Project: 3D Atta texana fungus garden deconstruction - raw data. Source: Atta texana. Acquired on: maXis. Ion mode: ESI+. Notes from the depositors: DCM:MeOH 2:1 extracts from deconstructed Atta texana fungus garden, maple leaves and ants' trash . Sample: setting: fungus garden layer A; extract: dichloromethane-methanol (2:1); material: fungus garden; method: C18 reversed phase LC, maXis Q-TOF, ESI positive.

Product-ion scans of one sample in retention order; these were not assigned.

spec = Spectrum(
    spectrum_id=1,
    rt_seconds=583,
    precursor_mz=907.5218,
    x=[569.204, 629.223, 570.202, 630.224, 571.203, 597.197, 628.213, 631.231, 598.205, 904.561, 903.568, 541.207, 602.224, 572.203, 905.558, 601.229, 594.275, 599.198],
    rel_int=[999, 604, 460, 313, 228, 187, 183, 118, 93, 76, 71, 71, 53, 53, 52, 48, 46, 42]
)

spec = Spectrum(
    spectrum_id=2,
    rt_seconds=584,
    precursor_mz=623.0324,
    x=[540.005, 623.029, 477.989, 455.989, 393.971, 475.992, 541.012, 558.013, 413.972, 415.971, 457.983, 331.952, 289.942, 394.964, 411.986, 373.963, 287.946, 621.411, 125.989, 353.960, 478.985, 559.012],
    rel_int=[999, 831, 380, 268, 264, 242, 240, 237, 161, 118, 105, 83, 61, 59, 56, 55, 50, 50, 48, 47, 47, 46]
)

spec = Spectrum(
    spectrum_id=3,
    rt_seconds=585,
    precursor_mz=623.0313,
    x=[540.004, 623.032, 477.989, 558.013, 393.969, 475.992, 455.980, 331.954, 413.974, 415.971, 541.003, 395.957, 289.941, 457.982, 352.948, 351.961, 269.937, 333.945, 329.958, 332.937, 542.016, 353.957],
    rel_int=[999, 976, 414, 330, 291, 271, 250, 190, 177, 144, 138, 116, 106, 84, 82, 71, 68, 65, 63, 62, 60, 59]
)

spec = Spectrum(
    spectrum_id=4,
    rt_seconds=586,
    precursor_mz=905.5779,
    x=[627.283, 626.272, 628.282, 905.580, 593.273, 625.258, 609.269, 629.296, 903.558, 567.249, 885.547, 594.281, 625.298, 902.543, 592.273, 533.258, 886.561, 825.528, 610.241, 568.242, 624.264, 901.559],
    rel_int=[999, 474, 458, 411, 309, 209, 206, 193, 172, 167, 156, 151, 116, 116, 115, 104, 104, 82, 81, 76, 72, 72]
)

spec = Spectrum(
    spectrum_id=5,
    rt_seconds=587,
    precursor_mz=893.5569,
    x=[539.241, 540.245, 615.260, 893.559, 616.264, 541.247],
    rel_int=[999, 353, 221, 189, 54, 43]
)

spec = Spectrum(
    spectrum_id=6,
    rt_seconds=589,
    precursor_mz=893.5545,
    x=[539.240, 540.245, 615.255, 893.554, 616.263, 541.243],
    rel_int=[999, 352, 183, 148, 77, 63]
)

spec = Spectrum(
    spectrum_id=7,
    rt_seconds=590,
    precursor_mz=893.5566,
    x=[539.242, 540.244, 615.257, 893.556, 616.255, 541.247],
    rel_int=[999, 333, 148, 108, 65, 49]
)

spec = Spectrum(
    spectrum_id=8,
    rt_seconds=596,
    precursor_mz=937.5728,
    x=[659.269, 492.214, 627.241, 493.216, 660.278, 628.245, 599.253, 600.256, 432.189, 524.240, 540.234, 491.203, 629.243, 610.229, 523.236, 935.547, 661.284, 404.191, 656.281, 460.175, 556.216, 624.258],
    rel_int=[999, 993, 841, 368, 360, 294, 250, 219, 190, 170, 141, 126, 123, 109, 106, 100, 89, 87, 83, 73, 66, 66]
)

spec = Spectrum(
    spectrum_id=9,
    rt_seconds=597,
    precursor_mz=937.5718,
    x=[659.269, 492.210, 627.245, 660.274, 599.248, 493.218, 628.246, 432.188, 523.231, 491.204, 661.271, 404.202, 629.237, 934.568, 405.201, 609.241, 657.240, 641.277, 460.183, 610.232, 658.257, 935.543],
    rel_int=[999, 950, 708, 510, 407, 349, 306, 243, 170, 152, 149, 108, 105, 89, 83, 82, 81, 77, 77, 72, 72, 70]
)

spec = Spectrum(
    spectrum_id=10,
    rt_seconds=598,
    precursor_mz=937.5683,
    x=[627.243, 659.276, 492.210, 599.249, 493.215, 628.251, 523.235, 660.280, 629.238, 432.186, 404.200, 642.237, 600.254, 433.191, 539.225, 645.237, 935.539, 641.267, 658.259, 662.273, 635.284, 601.252],
    rel_int=[999, 826, 759, 525, 393, 359, 287, 162, 131, 127, 111, 98, 97, 95, 85, 84, 83, 82, 80, 76, 71, 70]
)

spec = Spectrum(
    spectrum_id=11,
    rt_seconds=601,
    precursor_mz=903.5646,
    x=[903.568, 609.272, 592.266, 901.546, 591.262, 520.248, 593.273, 610.276, 885.534, 577.248, 594.277, 534.259, 607.254, 531.236, 608.272, 549.243, 593.237, 883.525, 515.253, 629.230, 773.425, 823.511],
    rel_int=[999, 627, 368, 334, 328, 285, 226, 214, 166, 152, 146, 144, 143, 138, 134, 125, 124, 122, 121, 117, 117, 103]
)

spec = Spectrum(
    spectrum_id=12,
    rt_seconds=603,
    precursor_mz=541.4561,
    x=[541.454, 256.262, 142.120, 352.959, 119.081, 283.285, 337.100, 209.110],
    rel_int=[999, 75, 67, 62, 55, 55, 55, 53]
)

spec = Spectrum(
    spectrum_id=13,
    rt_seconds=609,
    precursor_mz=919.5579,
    x=[593.275, 903.563, 621.231, 691.310, 919.562, 622.232, 692.312, 594.277, 679.313, 917.537, 904.571, 625.218, 608.264, 901.545, 639.245, 592.269, 640.245, 607.249, 591.262, 605.248, 635.285, 623.234],
    rel_int=[999, 830, 670, 597, 565, 365, 316, 304, 304, 288, 276, 268, 227, 202, 186, 178, 168, 165, 163, 160, 150, 139]
)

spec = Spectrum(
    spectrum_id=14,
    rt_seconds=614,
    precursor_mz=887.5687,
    x=[593.277, 887.576, 533.252, 594.279, 592.267, 534.257, 885.553, 535.261, 561.249, 595.292],
    rel_int=[999, 661, 492, 443, 387, 244, 116, 48, 43, 43]
)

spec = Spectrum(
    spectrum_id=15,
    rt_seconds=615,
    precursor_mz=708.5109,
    x=[495.266, 551.327, 607.388, 663.454, 552.330, 608.393, 496.270, 664.457, 439.201, 553.337, 440.204, 497.267, 609.396, 665.455],
    rel_int=[999, 994, 916, 568, 365, 359, 278, 252, 219, 95, 73, 66, 58, 41]
)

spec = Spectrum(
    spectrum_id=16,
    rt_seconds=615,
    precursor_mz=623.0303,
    x=[540.005, 623.029, 477.986, 558.022, 351.961, 621.497, 269.933, 415.964, 331.950, 393.972, 455.988, 373.966, 353.959, 125.988, 476.996, 541.004, 478.983, 413.973, 475.994, 227.970, 211.090, 291.934],
    rel_int=[999, 724, 250, 223, 210, 168, 163, 161, 143, 134, 131, 111, 102, 99, 93, 83, 80, 78, 71, 70, 63, 63]
)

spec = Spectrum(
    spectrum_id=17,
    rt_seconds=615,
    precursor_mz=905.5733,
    x=[905.571, 627.244, 903.562, 609.256, 628.250, 593.267, 561.240, 626.263, 608.263, 629.252, 539.234, 247.160, 610.269, 593.226, 625.262, 607.246, 843.544, 591.260, 549.214, 533.246, 211.056, 520.250],
    rel_int=[999, 437, 386, 275, 252, 131, 129, 123, 120, 118, 112, 109, 103, 98, 92, 90, 90, 81, 80, 79, 77, 73]
)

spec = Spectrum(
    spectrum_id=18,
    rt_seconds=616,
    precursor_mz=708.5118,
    x=[551.328, 495.265, 607.391, 663.454, 552.331, 608.394, 496.269, 664.457, 439.202, 553.333, 609.398, 665.462, 497.272, 440.206],
    rel_int=[999, 976, 784, 440, 334, 300, 285, 223, 196, 65, 59, 49, 48, 47]
)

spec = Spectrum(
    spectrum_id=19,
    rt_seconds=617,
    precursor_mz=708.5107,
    x=[495.265, 551.328, 607.391, 663.454, 552.331, 496.269, 608.394, 439.202, 664.458, 609.398, 553.335, 440.205, 497.273],
    rel_int=[999, 981, 736, 433, 334, 288, 287, 201, 184, 70, 60, 48, 47]
)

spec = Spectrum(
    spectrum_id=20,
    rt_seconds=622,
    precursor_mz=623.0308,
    x=[623.030, 540.009, 393.964, 477.992, 558.016, 475.986, 455.985, 415.977, 331.951, 413.975, 333.950, 191.955, 204.976, 290.917, 541.008, 411.977, 351.949, 559.025, 212.915, 456.990, 621.491, 290.861],
    rel_int=[999, 934, 550, 491, 435, 404, 341, 240, 188, 185, 171, 145, 133, 132, 131, 125, 121, 114, 112, 112, 103, 97]
)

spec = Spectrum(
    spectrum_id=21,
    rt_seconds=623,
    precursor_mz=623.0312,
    x=[540.005, 623.033, 477.991, 558.019, 455.988, 475.990, 393.971, 621.430, 413.974, 333.956, 351.954, 476.990, 167.999, 191.963, 289.952, 541.006, 269.932, 331.951, 478.991, 311.943, 266.925, 415.974],
    rel_int=[999, 573, 499, 260, 188, 178, 133, 116, 87, 79, 77, 70, 68, 66, 66, 59, 59, 59, 57, 57, 54, 54]
)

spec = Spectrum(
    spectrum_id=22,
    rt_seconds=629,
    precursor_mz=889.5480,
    x=[611.247, 593.276, 551.229, 889.542, 612.254, 539.239, 610.245, 594.275, 552.233, 887.569, 592.277, 540.245, 609.275, 533.258, 549.243, 595.281, 887.491, 615.253, 870.571, 608.263, 614.487, 613.246],
    rel_int=[999, 508, 465, 401, 379, 342, 310, 225, 192, 148, 93, 91, 87, 85, 85, 75, 64, 59, 57, 54, 54, 51]
)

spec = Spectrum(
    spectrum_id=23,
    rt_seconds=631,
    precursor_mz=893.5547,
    x=[539.242, 615.253, 540.243, 893.561, 616.265, 583.231, 614.251, 611.254, 541.252],
    rel_int=[999, 287, 286, 239, 91, 56, 55, 54, 47]
)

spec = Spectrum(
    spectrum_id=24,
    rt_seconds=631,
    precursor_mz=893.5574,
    x=[539.242, 540.245, 615.263, 893.547, 616.258, 541.247, 614.247, 583.237, 664.629, 665.643],
    rel_int=[999, 512, 413, 355, 210, 159, 52, 50, 50, 41]
)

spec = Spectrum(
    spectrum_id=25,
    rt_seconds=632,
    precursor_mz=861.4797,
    x=[861.482, 583.262, 605.230, 607.259, 301.211, 323.227, 353.266, 123.115, 714.583, 215.181, 175.076, 615.486, 584.249, 639.493, 262.247, 227.179, 859.614, 340.274, 175.150, 193.160, 253.178],
    rel_int=[999, 166, 155, 60, 46, 42, 41, 41, 40, 37, 34, 34, 34, 31, 30, 30, 30, 29, 29, 28, 28]
)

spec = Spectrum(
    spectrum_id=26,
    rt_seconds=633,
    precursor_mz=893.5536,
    x=[539.240, 615.253, 540.247, 893.551, 541.244, 664.628, 616.257, 583.237, 665.628, 683.642],
    rel_int=[999, 394, 302, 222, 65, 65, 55, 49, 49, 47]
)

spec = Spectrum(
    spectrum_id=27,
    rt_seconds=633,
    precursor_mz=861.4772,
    x=[861.478, 583.242, 606.247, 198.968, 605.243, 323.190, 339.301, 271.115, 126.137, 270.979, 192.137, 790.485, 859.454, 115.108, 322.072, 597.484, 175.113, 324.211, 607.235, 145.092, 401.271, 722.654],
    rel_int=[999, 210, 114, 92, 85, 71, 60, 58, 52, 51, 49, 48, 48, 47, 44, 43, 42, 42, 42, 41, 41, 41]
)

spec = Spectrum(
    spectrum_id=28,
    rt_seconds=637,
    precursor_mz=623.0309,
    x=[623.031, 540.008, 477.986, 475.995, 393.972, 373.964, 455.989, 558.024, 621.415, 413.968, 415.971, 371.976, 541.008, 226.973, 331.943, 329.956, 248.915, 457.986, 321.249, 331.965, 398.956, 370.953],
    rel_int=[999, 886, 402, 264, 224, 217, 212, 184, 162, 139, 133, 100, 99, 98, 97, 96, 92, 92, 82, 81, 80, 74]
)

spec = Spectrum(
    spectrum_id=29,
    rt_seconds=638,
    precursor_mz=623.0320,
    x=[623.034, 540.008, 393.964, 477.991, 558.015, 455.980, 351.960, 415.968, 413.976, 540.999, 439.364, 475.992, 288.933, 373.965, 289.940, 391.983, 267.943, 287.945, 266.924, 395.965, 416.003, 121.099],
    rel_int=[999, 748, 344, 325, 299, 205, 187, 180, 171, 166, 147, 137, 124, 123, 90, 88, 86, 86, 84, 81, 81, 80]
)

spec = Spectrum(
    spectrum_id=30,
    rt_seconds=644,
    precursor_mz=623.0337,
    x=[623.032, 540.007, 477.990, 475.992, 558.015, 393.966, 333.947, 541.013, 289.953, 602.029, 456.004, 457.944, 212.917, 285.949, 416.955, 413.974, 327.961, 542.026, 351.952, 415.984, 270.980, 539.243],
    rel_int=[999, 997, 482, 336, 215, 201, 173, 143, 128, 123, 118, 113, 107, 107, 98, 91, 90, 86, 85, 85, 81, 81]
)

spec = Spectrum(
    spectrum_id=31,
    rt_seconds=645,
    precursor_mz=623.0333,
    x=[623.031, 540.000, 477.983, 558.025, 475.999, 393.971, 413.969, 415.966, 329.958, 621.408, 541.020, 455.991, 494.003, 290.012, 287.944, 457.980, 245.941, 401.227, 560.036, 207.180, 247.991, 411.979],
    rel_int=[999, 696, 409, 344, 296, 267, 219, 190, 158, 155, 153, 137, 100, 99, 96, 95, 91, 77, 77, 71, 71, 71]
)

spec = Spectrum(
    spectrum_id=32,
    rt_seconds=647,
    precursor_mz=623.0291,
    x=[540.007, 623.032, 558.013, 477.986, 413.981, 351.953, 415.978, 267.941, 393.960, 352.944, 269.938, 329.961, 353.962, 457.978, 290.926, 455.974, 541.001, 476.002, 125.990, 287.949, 620.420, 331.943],
    rel_int=[999, 652, 386, 239, 223, 187, 155, 152, 152, 150, 118, 109, 106, 98, 93, 91, 86, 85, 82, 82, 82, 81]
)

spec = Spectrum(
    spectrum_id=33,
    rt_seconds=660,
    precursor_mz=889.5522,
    x=[593.235, 611.249, 594.238, 533.218, 887.571, 592.262, 534.221, 610.229, 549.246, 612.259, 561.203, 551.236, 595.246, 562.213, 550.220, 609.243, 871.575, 873.546, 610.284, 190.897, 608.310, 515.218],
    rel_int=[999, 474, 390, 281, 278, 113, 106, 100, 98, 91, 87, 82, 74, 65, 64, 63, 63, 57, 53, 48, 48, 46]
)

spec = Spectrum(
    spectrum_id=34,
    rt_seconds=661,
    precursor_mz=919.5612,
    x=[919.564, 901.547, 503.237, 607.260, 639.238, 552.233, 623.252, 621.239, 608.245, 641.242, 517.218, 859.527, 547.230, 832.579, 886.572, 903.564, 504.245, 833.558, 537.252, 917.583, 640.246, 815.535],
    rel_int=[999, 354, 227, 222, 219, 196, 163, 159, 147, 141, 133, 130, 127, 121, 120, 118, 117, 117, 111, 100, 99, 95]
)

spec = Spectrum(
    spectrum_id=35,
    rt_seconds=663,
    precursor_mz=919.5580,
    x=[919.554, 901.540, 623.251, 503.241, 537.240, 642.273, 833.547, 565.245, 902.550, 832.541, 815.550, 465.236, 622.238, 579.257, 607.250, 901.606, 504.238, 563.228, 547.221, 860.528, 639.249, 487.220],
    rel_int=[999, 201, 191, 182, 121, 121, 119, 111, 99, 96, 86, 74, 74, 70, 70, 65, 64, 62, 61, 61, 61, 59]
)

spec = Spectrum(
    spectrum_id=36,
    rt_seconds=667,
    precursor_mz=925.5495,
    x=[925.546, 645.230, 647.249, 629.235, 648.245, 571.234, 646.239, 923.519, 630.235, 595.196, 552.197, 555.230, 683.269, 556.198, 553.220, 193.082, 627.223, 867.528, 896.524, 556.249, 554.237, 649.233],
    rel_int=[999, 458, 368, 330, 171, 153, 135, 123, 104, 99, 96, 92, 86, 85, 79, 67, 65, 63, 61, 59, 58, 58]
)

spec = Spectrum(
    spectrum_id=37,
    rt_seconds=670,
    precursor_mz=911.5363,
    x=[633.230, 911.542, 909.547, 634.241, 615.227, 261.225, 908.544, 259.195, 539.238, 574.238, 632.237, 595.470, 471.356, 197.089, 257.221, 531.232, 907.509, 583.193, 633.437, 600.377, 555.247, 575.208],
    rel_int=[999, 320, 230, 113, 86, 68, 65, 60, 58, 56, 54, 53, 52, 49, 48, 48, 48, 46, 46, 45, 44, 44]
)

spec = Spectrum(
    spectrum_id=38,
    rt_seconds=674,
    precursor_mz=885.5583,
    x=[885.556, 593.275, 605.233, 576.262, 615.487, 827.556, 883.512, 575.277, 825.525, 828.544, 615.522, 594.281, 533.247, 609.259, 608.260, 134.998, 353.273, 547.245, 219.205, 190.898, 485.280, 208.909],
    rel_int=[999, 112, 109, 80, 72, 71, 71, 71, 71, 69, 66, 60, 51, 51, 49, 48, 45, 43, 42, 41, 40, 37]
)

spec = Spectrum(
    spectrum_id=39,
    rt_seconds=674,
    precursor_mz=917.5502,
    x=[639.241, 621.234, 622.233, 640.243, 641.257, 607.249, 225.058, 623.240, 643.218, 635.268, 605.251, 606.242, 589.217, 579.242, 899.525, 640.299, 652.566, 680.460, 273.187, 902.539, 642.254, 495.260],
    rel_int=[999, 305, 296, 240, 192, 165, 95, 83, 75, 74, 72, 64, 59, 54, 53, 53, 53, 53, 51, 51, 50, 48]
)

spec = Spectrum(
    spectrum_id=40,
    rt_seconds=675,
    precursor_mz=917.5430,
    x=[639.243, 640.246, 621.233, 623.244, 622.242, 641.247, 519.225, 591.230, 562.209, 620.265, 475.206, 589.481, 327.224, 642.255, 181.045, 385.219, 461.324, 577.218],
    rel_int=[999, 538, 250, 182, 130, 91, 71, 69, 64, 64, 59, 59, 53, 51, 49, 48, 46, 46]
)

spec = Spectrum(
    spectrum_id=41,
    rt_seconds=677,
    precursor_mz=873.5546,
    x=[595.254, 535.230, 596.260, 873.554, 594.248, 536.234, 597.262, 871.569, 593.276, 592.259, 598.267, 533.254],
    rel_int=[999, 493, 390, 384, 333, 190, 139, 98, 97, 65, 57, 47]
)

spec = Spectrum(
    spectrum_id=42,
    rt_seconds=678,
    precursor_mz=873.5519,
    x=[595.253, 535.232, 873.550, 594.246, 596.258, 536.234, 597.252, 537.238],
    rel_int=[999, 495, 379, 255, 239, 224, 75, 64]
)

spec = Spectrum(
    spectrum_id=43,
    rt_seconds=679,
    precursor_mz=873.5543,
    x=[595.254, 535.233, 873.549, 596.257, 594.247, 536.237, 597.256],
    rel_int=[999, 565, 420, 368, 257, 209, 107]
)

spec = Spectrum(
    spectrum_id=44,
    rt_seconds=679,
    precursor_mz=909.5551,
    x=[909.548, 555.238, 631.255, 613.243, 556.234, 553.225, 537.237, 538.249, 614.221, 210.168, 612.244, 291.160, 905.727, 359.017, 557.255, 592.946, 628.257, 683.526, 535.920, 599.238, 301.062, 591.417],
    rel_int=[999, 178, 113, 96, 90, 68, 59, 52, 51, 40, 39, 35, 35, 34, 34, 34, 32, 31, 29, 29, 28, 28]
)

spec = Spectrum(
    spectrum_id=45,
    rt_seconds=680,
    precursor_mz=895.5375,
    x=[541.221, 542.224, 617.232, 895.531, 585.205, 616.223, 618.233],
    rel_int=[999, 301, 149, 123, 54, 43, 42]
)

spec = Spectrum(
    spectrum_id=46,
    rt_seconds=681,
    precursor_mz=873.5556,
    x=[595.253, 535.232, 873.557, 596.258, 594.244, 536.241, 593.273, 537.241, 534.258, 871.561],
    rel_int=[999, 591, 484, 338, 263, 233, 84, 76, 66, 57]
)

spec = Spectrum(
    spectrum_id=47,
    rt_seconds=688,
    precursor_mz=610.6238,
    x=[282.277, 310.309, 299.305, 327.335, 281.294, 311.313, 309.325, 283.282, 565.568, 328.338, 566.567, 300.309],
    rel_int=[999, 989, 426, 276, 230, 216, 176, 137, 121, 106, 92, 60]
)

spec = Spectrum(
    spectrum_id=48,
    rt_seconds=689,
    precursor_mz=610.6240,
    x=[282.277, 310.309, 299.303, 327.336, 283.281, 281.293, 309.324, 311.313, 565.566, 328.335, 300.307, 566.569],
    rel_int=[999, 812, 301, 280, 204, 185, 155, 154, 79, 70, 61, 42]
)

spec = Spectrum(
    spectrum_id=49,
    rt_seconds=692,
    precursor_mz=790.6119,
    x=[722.628, 723.627, 420.270, 724.625, 198.973, 421.273, 573.490, 287.026, 302.211, 102.124],
    rel_int=[999, 587, 312, 144, 142, 95, 67, 45, 45, 42]
)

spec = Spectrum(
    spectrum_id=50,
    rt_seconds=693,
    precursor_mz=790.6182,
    x=[722.629, 723.628, 420.269, 724.620, 724.661, 577.511, 723.569],
    rel_int=[999, 421, 284, 85, 65, 55, 44]
)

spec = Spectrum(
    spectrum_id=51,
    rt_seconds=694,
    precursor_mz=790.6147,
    x=[722.629, 723.634, 420.269, 724.634, 198.968, 573.485, 421.265, 402.266],
    rel_int=[999, 409, 287, 164, 76, 67, 66, 45]
)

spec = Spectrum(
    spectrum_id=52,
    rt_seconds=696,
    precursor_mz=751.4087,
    x=[709.373, 711.381, 712.381, 710.384, 749.609, 693.338, 449.177, 694.344, 273.116, 166.091, 488.451, 747.594, 111.077, 121.101, 203.138, 311.218, 653.209, 449.356, 749.660, 596.381, 748.994, 149.062],
    rel_int=[999, 583, 320, 242, 75, 74, 73, 67, 62, 60, 53, 53, 53, 53, 52, 52, 48, 47, 46, 45, 45, 44]
)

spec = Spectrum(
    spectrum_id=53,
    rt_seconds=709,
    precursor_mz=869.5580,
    x=[593.273, 869.561, 592.268, 594.278, 533.263, 534.262, 595.291, 535.256, 247.166, 123.036],
    rel_int=[999, 527, 387, 368, 282, 237, 132, 74, 67, 42]
)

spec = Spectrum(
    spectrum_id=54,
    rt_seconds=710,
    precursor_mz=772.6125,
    x=[195.002, 704.613, 705.623, 184.081, 411.353, 285.010, 126.063, 187.139, 147.113, 574.481, 769.479, 238.179, 173.152, 770.486, 230.064, 727.610, 111.040, 578.547],
    rel_int=[999, 691, 373, 128, 98, 76, 64, 63, 61, 58, 56, 55, 53, 53, 52, 51, 51, 51]
)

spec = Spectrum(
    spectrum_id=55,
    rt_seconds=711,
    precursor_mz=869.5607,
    x=[593.278, 869.554, 592.263, 533.255, 594.278, 595.284, 534.258, 591.246, 520.248, 195.101, 190.041, 295.222, 424.342, 163.146, 395.299, 227.057, 185.115, 571.499],
    rel_int=[999, 564, 476, 303, 301, 128, 107, 104, 77, 72, 70, 68, 68, 66, 65, 58, 57, 54]
)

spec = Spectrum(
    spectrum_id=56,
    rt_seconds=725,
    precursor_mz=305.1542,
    x=[305.152, 159.114, 303.147, 122.104, 243.095, 207.128, 220.124, 173.129],
    rel_int=[999, 66, 64, 60, 53, 51, 48, 46]
)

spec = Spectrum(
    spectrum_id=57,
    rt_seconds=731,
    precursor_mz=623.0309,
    x=[623.031, 540.005, 558.016, 477.991, 393.967, 475.997, 455.984, 331.953, 413.977, 351.958, 415.969, 541.007, 289.941, 287.947, 457.984, 353.952, 291.938, 123.993, 349.969, 373.969, 290.925, 559.027],
    rel_int=[999, 900, 363, 350, 277, 214, 198, 163, 148, 137, 133, 104, 83, 83, 80, 68, 65, 56, 48, 48, 46, 43]
)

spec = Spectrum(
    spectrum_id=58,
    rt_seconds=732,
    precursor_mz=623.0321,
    x=[540.005, 623.034, 477.991, 558.015, 475.994, 455.987, 393.974, 413.974, 415.974, 541.014, 331.953, 373.964, 291.939, 289.944, 333.950, 559.019, 353.951, 351.963, 457.979, 269.935, 395.971, 621.424],
    rel_int=[999, 918, 394, 252, 223, 181, 180, 126, 120, 115, 87, 82, 79, 75, 73, 69, 68, 64, 60, 59, 59, 58]
)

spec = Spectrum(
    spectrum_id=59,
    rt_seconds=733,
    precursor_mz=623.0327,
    x=[540.005, 623.031, 477.989, 558.020, 393.971, 455.983, 415.972, 475.993, 413.975, 541.008, 331.953, 289.943, 351.957, 559.021, 457.981, 353.956, 274.932, 476.995, 333.946, 269.937, 311.946, 287.946],
    rel_int=[999, 811, 397, 395, 248, 226, 215, 215, 200, 155, 143, 105, 101, 78, 73, 71, 59, 55, 54, 53, 52, 52]
)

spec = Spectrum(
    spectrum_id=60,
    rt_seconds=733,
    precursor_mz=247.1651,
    x=[124.084, 165.113, 125.085, 121.070, 148.084, 107.057, 153.038, 188.145, 175.081, 191.127, 202.134, 205.106, 177.137, 188.072, 245.100, 103.051, 151.041, 178.135, 231.168],
    rel_int=[999, 153, 145, 138, 127, 88, 72, 72, 71, 70, 63, 63, 59, 59, 59, 56, 55, 50, 49]
)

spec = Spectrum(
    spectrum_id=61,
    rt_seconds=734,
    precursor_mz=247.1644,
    x=[124.084, 148.085, 165.111, 125.088, 107.057, 189.109],
    rel_int=[999, 421, 101, 100, 90, 44]
)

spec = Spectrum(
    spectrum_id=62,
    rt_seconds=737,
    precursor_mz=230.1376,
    x=[230.137, 148.085, 124.083, 149.077, 107.058, 189.115, 172.083, 125.070, 213.117, 133.071, 190.114, 150.075, 187.088, 108.064, 173.085, 136.087, 188.092],
    rel_int=[999, 582, 277, 221, 207, 193, 123, 50, 39, 37, 35, 34, 32, 32, 31, 24, 24]
)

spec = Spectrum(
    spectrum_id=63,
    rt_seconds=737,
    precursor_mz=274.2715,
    x=[274.272, 256.257, 254.246, 230.240, 106.084, 219.867, 232.130, 189.116, 257.263, 102.090, 218.146, 230.133, 204.127, 190.097, 120.075, 216.141, 174.088, 208.130, 150.076, 149.084, 168.065, 100.073],
    rel_int=[999, 153, 145, 106, 97, 88, 82, 76, 72, 68, 61, 50, 47, 46, 45, 45, 43, 43, 43, 42, 41, 37]
)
